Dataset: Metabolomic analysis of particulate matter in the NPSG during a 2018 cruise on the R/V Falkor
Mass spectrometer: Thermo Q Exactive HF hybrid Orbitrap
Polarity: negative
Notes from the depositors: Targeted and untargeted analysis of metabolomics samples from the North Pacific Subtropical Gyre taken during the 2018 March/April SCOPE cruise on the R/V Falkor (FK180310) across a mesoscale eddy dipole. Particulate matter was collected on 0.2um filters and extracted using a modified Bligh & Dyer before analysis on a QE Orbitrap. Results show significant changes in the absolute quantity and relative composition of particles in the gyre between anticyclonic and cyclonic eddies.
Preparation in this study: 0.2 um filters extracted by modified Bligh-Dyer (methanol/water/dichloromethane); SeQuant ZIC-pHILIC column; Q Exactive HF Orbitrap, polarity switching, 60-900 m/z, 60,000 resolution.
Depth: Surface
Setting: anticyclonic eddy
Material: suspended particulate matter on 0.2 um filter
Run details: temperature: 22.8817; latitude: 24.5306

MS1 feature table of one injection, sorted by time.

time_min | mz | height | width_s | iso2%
16.52 | 166.061 | 1.1e5 | 18 | -
16.52 | 100.003 | 1.0e5 | 7 | -
16.52 | 193.073 | 9.7e4 | 10 | -
16.53 | 192.972 | 2.2e5 | 125 | -
16.55 | 219.088 | 1.2e5 | 14 | -
16.55 | 256.947 | 1.2e5 | 15 | -
16.56 | 227.314 | 1.6e5 | 5 | -
16.56 | 94.913 | 1.5e5 | 42 | -
16.56 | 213.149 | 1.5e5 | 10 | -
16.56 | 97.065 | 1.1e5 | 6 | -
16.56 | 118.965 | 9.6e4 | 6 | -
16.58 | 191.056 | 1.1e5 | 21 | -
16.59 | 102.988 | 4.8e5 | 62 | -
16.59 | 160.051 | 2.0e5 | 14 | -
16.59 | 164.046 | 1.5e5 | 13 | -
16.59 | 184.007 | 9.6e4 | 25 | -
16.61 | 65.013 | 5.9e5 | 15 | -
16.61 | 136.051 | 5.8e5 | 15 | -
16.61 | 65.997 | 3.6e5 | 11 | -
16.61 | 121.040 | 2.7e5 | 6 | -
16.61 | 94.004 | 1.8e5 | 6 | -
16.61 | 202.073 | 1.7e5 | 4 | -
16.61 | 152.046 | 1.5e5 | 20 | -
16.61 | 171.102 | 1.3e5 | 5 | -
16.61 | 150.030 | 1.3e5 | 5 | -
16.61 | 72.008 | 1.1e5 | 9 | -
16.62 | 103.039 | 1.3e5 | 33 | -
16.62 | 120.019 | 7.9e4 | 10 | -
16.64 | 60.967 | 4.9e5 | 17 | -
16.64 | 125.899 | 1.8e5 | 21 | -
16.65 | 61.017 | 6.0e5 | 8 | -
16.65 | 129.091 | 1.9e5 | 20 | -
16.65 | 83.993 | 1.5e5 | 33 | -
16.67 | 60.869 | 6.6e5 | 8 | -
16.67 | 117.055 | 1.3e5 | 21 | -
16.68 | 98.966 | 4.7e5 | 29 | -
16.68 | 160.978 | 1.5e5 | 56 | -
16.70 | 227.318 | 1.8e5 | 44 | -
16.71 | 61.009 | 1.6e5 | 25 | -
16.71 | 348.870 | 1.3e5 | 8 | -
16.71 | 187.097 | 9.5e4 | 15 | -
16.73 | 185.154 | 1.1e5 | 6 | -
16.77 | 94.029 | 8.6e4 | 6 | -
16.79 | 116.024 | 1.1e5 | 10 | -
16.79 | 133.059 | 9.1e4 | 5 | -
16.80 | 157.123 | 3.2e5 | 166 | -
16.80 | 180.957 | 2.4e5 | 6 | -
16.82 | 60.974 | 1.7e5 | 42 | -
16.82 | 72.008 | 9.4e4 | 9 | -
16.83 | 110.024 | 8.0e4 | 11 | -
16.85 | 172.062 | 1.2e5 | 17 | -
16.87 | 158.007 | 1.1e5 | 25 | -
16.90 | 129.018 | 1.8e5 | 73 | -
16.90 | 346.872 | 1.7e5 | 20 | -
16.90 | 110.043 | 8.3e4 | 12 | -
16.91 | 65.997 | 3.1e5 | 21 | -
16.91 | 60.974 | 1.8e5 | 23 | -
16.91 | 61.009 | 1.6e5 | 40 | -
16.91 | 227.313 | 1.6e5 | 15 | -
16.91 | 161.046 | 1.4e5 | 12 | -
16.91 | 96.056 | 1.2e5 | 9 | -
16.91 | 140.046 | 1.0e5 | 11 | -
16.93 | 256.947 | 1.2e5 | 25 | -
16.93 | 164.939 | 8.5e4 | 6 | -
16.96 | 152.917 | 9.7e4 | 5 | -
16.97 | 61.027 | 2.4e5 | 24 | -
16.97 | 187.097 | 9.6e4 | 10 | -
16.99 | 207.953 | 9.3e4 | 15 | -
17.00 | 61.017 | 4.4e5 | 5 | -
17.00 | 144.056 | 1.9e5 | 13 | -
17.02 | 348.870 | 1.6e5 | 22 | -
17.02 | 60.975 | 1.5e5 | 10 | -
17.02 | 61.009 | 1.4e5 | 25 | -
17.02 | 289.130 | 9.0e4 | 21 | -
17.03 | 60.979 | 1.4e5 | 17 | -
17.03 | 116.019 | 1.3e5 | 33 | -
17.06 | 121.040 | 1.7e5 | 6 | -
17.06 | 201.077 | 1.0e5 | 5 | -
17.06 | 226.054 | 1.0e5 | 9 | -
17.09 | 227.318 | 1.6e5 | 7 | -
17.14 | 122.035 | 4.5e5 | 3 | -
17.14 | 118.040 | 4.3e5 | 5 | -
17.14 | 87.008 | 3.8e5 | 161 | -
17.14 | 202.073 | 2.1e5 | 16 | -
17.14 | 61.036 | 2.1e5 | 54 | -
17.14 | 146.071 | 1.8e5 | 11 | -
17.14 | 173.082 | 1.8e5 | 29 | -
17.14 | 96.056 | 1.6e5 | 13 | -
17.14 | 94.029 | 1.3e5 | 7 | -
17.14 | 108.056 | 1.1e5 | 6 | -
17.15 | 136.051 | 6.4e5 | 5 | -
17.15 | 82.029 | 5.2e5 | 5 | -
17.15 | 65.013 | 5.1e5 | 5 | -
17.15 | 107.024 | 4.2e5 | 5 | -
17.15 | 66.009 | 3.5e5 | 8 | -
17.15 | 164.046 | 1.6e5 | 5 | -
17.15 | 166.061 | 1.5e5 | 10 | -
17.15 | 128.034 | 1.3e5 | 15 | -
17.15 | 100.003 | 8.0e4 | 5 | -
17.17 | 138.019 | 7.9e4 | 9 | -
17.20 | 60.869 | 6.2e5 | 5 | -
17.21 | 190.974 | 4.8e5 | 127 | -
17.23 | 201.077 | 1.3e5 | 10 | -
17.24 | 227.315 | 1.9e5 | 29 | -
17.24 | 100.039 | 1.2e5 | 18 | -
17.26 | 103.039 | 1.2e5 | 48 | -
17.26 | 83.993 | 1.2e5 | 13 | -
17.26 | 185.154 | 1.0e5 | 13 | -
17.27 | 60.957 | 1.9e5 | 11 | -
17.29 | 110.043 | 1.2e5 | 9 | -
17.29 | 187.097 | 8.1e4 | 17 | -
17.30 | 243.124 | 1.3e5 | 8 | -
17.30 | 94.956 | 1.1e5 | 14 | -
17.30 | 83.049 | 8.5e4 | 8 | -
17.32 | 134.960 | 1.7e5 | 24 | -
17.32 | 61.009 | 1.7e5 | 39 | -
17.32 | 128.034 | 1.2e5 | 17 | -
17.37 | 198.955 | 8.3e4 | 8 | -
17.38 | 82.029 | 5.8e5 | 6 | -
17.38 | 94.029 | 1.2e5 | 5 | -
17.40 | 60.967 | 6.0e5 | 4 | -
17.40 | 66.009 | 5.1e5 | 4 | -
17.40 | 110.035 | 3.7e5 | 5 | -
17.40 | 113.034 | 1.5e5 | 20 | -
17.40 | 133.040 | 1.5e5 | 13 | -
17.40 | 69.008 | 1.4e5 | 5 | -
17.40 | 174.067 | 1.1e5 | 17 | -
17.40 | 100.039 | 9.3e4 | 10 | -
17.40 | 219.088 | 8.7e4 | 14 | -
17.41 | 348.870 | 1.3e5 | 25 | -
17.43 | 98.966 | 4.9e5 | 130 | -
17.43 | 61.027 | 2.7e5 | 23 | -
17.43 | 60.974 | 1.7e5 | 10 | -
17.44 | 60.869 | 6.3e5 | 10 | -
17.44 | 116.933 | 1.4e5 | 47 | -
17.44 | 238.892 | 1.1e5 | 10 | -
17.46 | 164.939 | 1.1e5 | 5 | -
17.46 | 94.956 | 9.4e4 | 5 | -
17.47 | 157.086 | 1.2e5 | 6 | -
17.50 | 120.056 | 6.5e5 | 8 | -
17.50 | 105.045 | 5.7e5 | 8 | -
17.50 | 118.040 | 5.6e5 | 4 | -
17.50 | 121.051 | 5.5e5 | 8 | -
17.50 | 157.051 | 4.8e5 | 17 | -
17.50 | 130.040 | 4.7e5 | 12 | -
17.50 | 159.067 | 4.2e5 | 7 | -
17.50 | 147.067 | 2.9e5 | 12 | -
17.50 | 189.078 | 2.7e5 | 22 | -
17.50 | 172.062 | 2.7e5 | 9 | -
17.50 | 116.024 | 2.3e5 | 10 | -
17.50 | 198.078 | 1.9e5 | 21 | -
17.50 | 201.077 | 1.8e5 | 17 | -
17.50 | 190.073 | 1.6e5 | 35 | -
17.52 | 65.997 | 4.4e5 | 13 | -
17.52 | 93.008 | 4.0e5 | 8 | -
17.52 | 202.073 | 2.3e5 | 11 | -
17.52 | 152.046 | 1.8e5 | 13 | -
17.52 | 184.062 | 1.5e5 | 18 | -
17.52 | 98.035 | 8.0e4 | 9 | -
17.53 | 87.019 | 9.8e4 | 17 | -
17.55 | 107.024 | 4.5e5 | 9 | -
17.55 | 60.967 | 2.5e5 | 10 | -
17.56 | 66.009 | 6.0e5 | 9 | -
17.56 | 175.062 | 5.0e5 | 15 | -
17.56 | 82.040 | 4.4e5 | 11 | -
17.56 | 186.078 | 4.1e5 | 5 | -
17.56 | 108.019 | 3.8e5 | 9 | -
17.56 | 121.040 | 3.6e5 | 11 | -
17.56 | 149.046 | 3.0e5 | 17 | -
17.56 | 125.035 | 2.8e5 | 16 | -
17.56 | 99.019 | 2.6e5 | 30 | -
17.56 | 187.062 | 2.4e5 | 12 | -
17.56 | 140.046 | 2.1e5 | 7 | -
17.56 | 160.051 | 2.1e5 | 22 | -
17.56 | 191.056 | 2.1e5 | 11 | -
17.56 | 216.089 | 2.0e5 | 16 | -
17.56 | 146.035 | 2.0e5 | 10 | -
17.56 | 96.056 | 1.9e5 | 12 | -
17.56 | 164.046 | 1.8e5 | 31 | -
17.56 | 108.038 | 1.7e5 | 15 | -
17.56 | 166.061 | 1.7e5 | 10 | -
17.56 | 94.004 | 1.7e5 | 8 | -
17.56 | 164.082 | 1.6e5 | 7 | -
17.56 | 135.055 | 1.5e5 | 26 | -
17.56 | 94.963 | 1.5e5 | 48 | -
17.56 | 203.093 | 1.4e5 | 71 | -
17.56 | 127.050 | 1.4e5 | 6 | -
17.56 | 160.062 | 1.3e5 | 7 | -
17.56 | 135.030 | 1.2e5 | 7 | -
17.56 | 188.057 | 1.1e5 | 9 | -
17.56 | 147.029 | 1.0e5 | 15 | -
17.58 | 227.316 | 2.0e5 | 7 | -
17.58 | 166.054 | 1.0e5 | 15 | -
17.59 | 208.950 | 9.2e4 | 14 | -
17.61 | 60.957 | 2.7e5 | 52 | -
17.61 | 94.913 | 2.2e5 | 14 | -
17.61 | 60.974 | 1.9e5 | 14 | -
17.61 | 110.043 | 1.5e5 | 7 | -
17.61 | 108.056 | 8.5e4 | 10 | -
17.62 | 157.086 | 1.1e5 | 16 | -
17.64 | 227.313 | 1.7e5 | 14 | -
17.64 | 213.149 | 1.1e5 | 14 | -
17.64 | 96.976 | 1.1e5 | 8 | -
17.65 | 113.060 | 7.9e4 | 9 | -
17.67 | 259.119 | 1.7e5 | 15 | -
17.68 | 184.062 | 1.4e5 | 7 | -
17.68 | 207.953 | 9.8e4 | 5 | -
17.71 | 116.019 | 1.2e5 | 21 | -
17.71 | 133.059 | 9.6e4 | 24 | -
17.71 | 110.024 | 9.1e4 | 7 | -
17.73 | 133.984 | 6.7e5 | 226 | -
17.73 | 61.009 | 1.6e5 | 21 | -
17.74 | 205.072 | 2.2e5 | 65 | -
17.74 | 60.974 | 1.6e5 | 32 | -
17.74 | 171.102 | 1.5e5 | 46 | -
17.74 | 183.067 | 1.1e5 | 5 | -
17.74 | 198.956 | 1.0e5 | 28 | -
17.76 | 191.975 | 2.2e5 | 20 | -
17.76 | 105.959 | 1.7e5 | 43 | -
17.77 | 116.933 | 1.1e5 | 23 | -
17.77 | 115.003 | 1.1e5 | 11 | -
17.79 | 150.030 | 1.4e5 | 26 | -
17.79 | 134.071 | 1.3e5 | 21 | -
17.79 | 110.043 | 1.3e5 | 22 | -
17.79 | 117.003 | 1.2e5 | 49 | -
17.82 | 80.964 | 4.6e5 | 95 | -
17.82 | 90.009 | 4.5e5 | 7 | -
17.82 | 127.050 | 1.5e5 | 10 | -
17.82 | 89.013 | 1.4e5 | 7 | -
17.82 | 95.979 | 1.3e5 | 48 | -
17.83 | 207.953 | 9.7e4 | 8 | -
17.83 | 96.976 | 8.5e4 | 7 | -
17.83 | 97.065 | 8.3e4 | 6 | -
17.85 | 173.082 | 1.7e5 | 7 | -
17.87 | 60.957 | 2.6e5 | 15 | -
17.87 | 108.056 | 1.1e5 | 8 | -
17.87 | 348.870 | 1.1e5 | 7 | -
17.88 | 150.066 | 4.2e5 | 17 | -
17.88 | 123.055 | 4.0e5 | 5 | -
17.88 | 116.024 | 1.8e5 | 16 | -
17.88 | 94.029 | 1.4e5 | 27 | -
17.88 | 123.019 | 1.3e5 | 11 | -
17.88 | 100.039 | 1.2e5 | 49 | -
17.88 | 94.992 | 1.1e5 | 35 | -
17.88 | 184.062 | 1.1e5 | 5 | -
17.88 | 178.062 | 1.1e5 | 6 | -
17.88 | 185.154 | 9.1e4 | 11 | -
17.88 | 174.066 | 8.3e4 | 7 | -
17.90 | 61.010 | 1.5e5 | 27 | -
17.91 | 83.049 | 8.2e4 | 9 | -
17.93 | 158.007 | 1.4e5 | 50 | -
17.93 | 141.965 | 8.6e4 | 11 | -
17.97 | 147.029 | 1.1e5 | 7 | -
17.99 | 227.314 | 1.7e5 | 31 | -
17.99 | 113.034 | 1.3e5 | 19 | -
17.99 | 83.993 | 1.2e5 | 19 | -
18.00 | 104.985 | 1.2e5 | 6 | -
18.02 | 116.019 | 1.3e5 | 25 | -
18.03 | 60.974 | 1.4e5 | 8 | -
18.03 | 216.089 | 1.4e5 | 15 | -
18.05 | 66.009 | 6.5e5 | 12 | -
18.05 | 69.008 | 1.9e5 | 23 | -
18.05 | 184.062 | 1.1e5 | 33 | -
18.06 | 128.034 | 9.0e4 | 5 | -
18.08 | 157.086 | 1.5e5 | 36 | -
18.09 | 198.956 | 1.1e5 | 15 | -
18.12 | 348.870 | 1.1e5 | 23 | -
18.14 | 61.002 | 5.3e5 | 5 | -
18.14 | 61.017 | 4.6e5 | 10 | -
18.14 | 137.940 | 1.2e5 | 30 | -
18.14 | 60.978 | 1.1e5 | 15 | -
18.14 | 60.016 | 1.1e5 | 7 | -
18.14 | 103.039 | 9.2e4 | 10 | -
18.15 | 87.008 | 3.5e5 | 12 | -
18.15 | 158.007 | 9.8e4 | 25 | -
18.17 | 160.978 | 1.9e5 | 99 | -
18.17 | 94.004 | 1.2e5 | 6 | -
18.17 | 123.019 | 9.9e4 | 6 | -
18.18 | 190.073 | 1.3e5 | 5 | -
18.20 | 142.962 | 1.1e5 | 14 | -
18.20 | 139.050 | 9.1e4 | 9 | -
18.20 | 135.055 | 8.5e4 | 15 | -
18.21 | 97.065 | 1.0e5 | 17 | -
18.21 | 213.149 | 1.0e5 | 12 | -
18.23 | 116.933 | 1.2e5 | 57 | -
18.23 | 184.007 | 9.7e4 | 16 | -
18.24 | 149.962 | 1.8e5 | 142 | -
18.24 | 140.046 | 1.6e5 | 9 | -
18.24 | 134.960 | 1.3e5 | 29 | -
18.24 | 94.913 | 1.2e5 | 12 | -
18.24 | 104.985 | 1.1e5 | 14 | -
18.24 | 191.056 | 7.9e4 | 8 | -
18.26 | 87.019 | 1.2e5 | 23 | -
18.27 | 216.089 | 1.4e5 | 6 | -
18.30 | 61.036 | 1.9e5 | 35 | -
18.30 | 61.009 | 1.5e5 | 35 | -
18.30 | 60.974 | 1.5e5 | 8 | -
18.30 | 166.054 | 1.1e5 | 33 | -
18.32 | 103.988 | 1.0e5 | 13 | -
18.33 | 133.984 | 6.4e5 | 97 | -
18.35 | 155.999 | 1.5e5 | 22 | -
18.35 | 198.956 | 1.2e5 | 8 | -
18.35 | 213.149 | 1.0e5 | 6 | -
18.37 | 61.027 | 2.7e5 | 9 | -
18.37 | 96.911 | 1.7e5 | 37 | -
18.40 | 103.039 | 1.3e5 | 29 | -
18.40 | 136.076 | 8.4e4 | 9 | -
18.41 | 133.059 | 1.2e5 | 12 | -
18.41 | 116.019 | 1.2e5 | 15 | -
18.41 | 113.060 | 7.9e4 | 8 | -
18.44 | 152.046 | 1.9e5 | 15 | -
18.44 | 198.078 | 1.9e5 | 23 | -
18.44 | 135.055 | 1.6e5 | 41 | -
18.44 | 203.093 | 1.5e5 | 4 | -
18.44 | 150.030 | 1.3e5 | 17 | -
18.44 | 156.056 | 1.3e5 | 8 | -
18.44 | 69.008 | 1.3e5 | 12 | -
18.44 | 108.038 | 1.1e5 | 8 | -
18.44 | 139.050 | 1.0e5 | 8 | -
18.44 | 191.093 | 1.0e5 | 6 | -
18.44 | 159.030 | 9.4e4 | 7 | -
18.44 | 231.088 | 8.1e4 | 6 | -
18.44 | 185.154 | 7.9e4 | 5 | -
18.46 | 227.317 | 1.8e5 | 21 | -
18.46 | 61.005 | 1.3e5 | 5 | -
18.47 | 190.918 | 9.1e4 | 17 | -
18.49 | 108.056 | 1.1e5 | 14 | -
18.49 | 84.019 | 9.4e4 | 9 | -
18.50 | 219.088 | 8.7e4 | 8 | -
18.52 | 113.035 | 1.8e5 | 9 | -
18.52 | 83.993 | 1.3e5 | 25 | -
18.52 | 140.046 | 1.3e5 | 17 | -
18.52 | 123.019 | 1.1e5 | 17 | -
18.52 | 127.050 | 1.0e5 | 22 | -
18.53 | 94.913 | 1.5e5 | 6 | -
18.53 | 72.008 | 1.2e5 | 25 | -
18.53 | 120.019 | 1.0e5 | 9 | -
18.53 | 226.054 | 8.2e4 | 11 | -
18.56 | 227.312 | 1.9e5 | 20 | -
18.58 | 277.130 | 1.2e5 | 20 | -
18.59 | 348.870 | 1.1e5 | 12 | -
18.59 | 103.988 | 9.3e4 | 6 | -
18.59 | 100.039 | 8.6e4 | 23 | -
18.61 | 101.023 | 2.8e5 | 55 | -
18.61 | 61.027 | 2.6e5 | 27 | -
18.61 | 61.004 | 1.4e5 | 11 | -
18.61 | 129.018 | 8.9e4 | 10 | -
18.62 | 191.056 | 1.3e5 | 6 | -
18.64 | 60.869 | 5.5e5 | 14 | -
18.65 | 108.038 | 9.8e4 | 6 | -
18.65 | 100.003 | 7.8e4 | 5 | -
18.67 | 61.009 | 1.7e5 | 14 | -
18.67 | 238.948 | 1.3e5 | 11 | -
18.67 | 174.940 | 8.9e4 | 6 | -
18.68 | 101.034 | 1.8e5 | 95 | -
18.68 | 178.061 | 1.1e5 | 12 | -
18.68 | 119.060 | 9.1e4 | 17 | -
18.71 | 71.013 | 9.5e4 | 17 | -
18.73 | 60.869 | 4.7e5 | 7 | -
18.73 | 84.019 | 9.2e4 | 5 | -
18.74 | 69.008 | 1.2e5 | 10 | -
18.76 | 60.967 | 4.8e5 | 8 | -
18.76 | 61.017 | 4.4e5 | 10 | -
18.76 | 60.957 | 2.4e5 | 14 | -
18.76 | 138.030 | 1.3e5 | 11 | -
18.76 | 179.057 | 9.6e4 | 8 | -
18.76 | 207.953 | 7.8e4 | 7 | -
18.77 | 213.149 | 1.3e5 | 8 | -
18.77 | 129.018 | 1.1e5 | 33 | -
18.77 | 173.977 | 9.7e4 | 13 | -
18.77 | 117.054 | 8.1e4 | 7 | -
18.79 | 227.312 | 2.1e5 | 13 | -
18.79 | 61.009 | 1.9e5 | 14 | -
18.79 | 193.073 | 1.1e5 | 10 | -
18.79 | 225.089 | 8.1e4 | 9 | -
18.80 | 174.066 | 1.2e5 | 23 | -
18.82 | 60.869 | 6.4e5 | 8 | -
18.82 | 259.119 | 1.2e5 | 25 | -
18.82 | 146.054 | 1.1e5 | 6 | -
18.82 | 107.037 | 1.1e5 | 8 | -
18.83 | 61.027 | 2.5e5 | 16 | -
18.85 | 210.078 | 1.4e5 | 14 | -
18.85 | 108.038 | 1.3e5 | 11 | -
18.85 | 191.056 | 1.2e5 | 7 | -
18.85 | 60.979 | 1.2e5 | 6 | -
18.85 | 134.960 | 9.1e4 | 16 | -
18.85 | 138.019 | 8.3e4 | 12 | -
18.87 | 135.982 | 1.3e5 | 29 | -
18.87 | 104.985 | 1.2e5 | 55 | -
18.87 | 134.071 | 1.1e5 | 13 | -
18.88 | 80.964 | 5.2e5 | 42 | -
18.90 | 183.067 | 1.2e5 | 13 | -
18.91 | 117.003 | 1.4e5 | 18 | -
18.91 | 127.050 | 1.0e5 | 10 | -
18.93 | 61.036 | 1.9e5 | 9 | -
18.94 | 121.051 | 6.7e5 | 16 | -
18.94 | 130.040 | 5.3e5 | 24 | -
18.94 | 60.869 | 4.4e5 | 4 | -
18.94 | 228.089 | 1.9e5 | 6 | -
18.94 | 190.073 | 1.9e5 | 15 | -
